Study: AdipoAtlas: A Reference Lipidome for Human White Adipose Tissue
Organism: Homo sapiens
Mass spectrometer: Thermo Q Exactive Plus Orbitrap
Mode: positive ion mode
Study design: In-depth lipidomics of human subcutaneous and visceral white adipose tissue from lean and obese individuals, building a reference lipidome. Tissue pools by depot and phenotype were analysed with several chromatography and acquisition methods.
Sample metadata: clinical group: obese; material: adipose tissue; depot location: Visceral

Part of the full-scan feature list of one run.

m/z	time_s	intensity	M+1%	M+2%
177.981	173	5.9e5	-	-
201.072	173	4.9e5	-	-
176.983	173	4.5e5	-	-
161.082	175	2.1e6	-	-
165.077	175	1.9e6	-	-
156.077	175	8.2e5	-	-
164.101	175	5.1e5	-	-
212.074	176	3.6e6	12	1
214.085	176	4.6e5	-	-
361.169	178	8.6e5	-	-
199.999	179	3.3e6	-	-
165.051	179	1.9e6	12	16
183.062	179	1.6e6	10	14
334.238	179	1.6e6	22	-
211.012	179	1.4e6	-	-
384.362	179	1.2e6	30	-
202.994	179	1.1e6	-	-
286.274	179	7.4e5	18	-
284.222	179	6.2e5	14	-
279.159	179	5.1e5	18	-
290.269	179	5.0e5	-	-
203.996	179	4.6e5	-	-
161.968	179	4.6e5	-	-
158.013	179	3.1e6	4	-
159.970	179	2.9e6	-	-
158.973	179	1.7e6	-	-
300.290	179	1.7e6	22	-
167.129	179	1.6e6	11	-
204.125	179	1.1e6	-	-
176.093	179	1.1e6	-	-
158.154	179	9.5e5	11	-
180.124	179	9.1e5	-	-
194.140	179	9.1e5	-	-
152.118	179	8.0e5	-	-
217.120	179	7.2e5	12	-
201.072	179	6.0e5	-	-
169.145	179	5.2e5	-	-
229.120	179	5.1e5	-	-
177.055	179	4.6e5	-	-
609.401	179	4.5e5	84	-
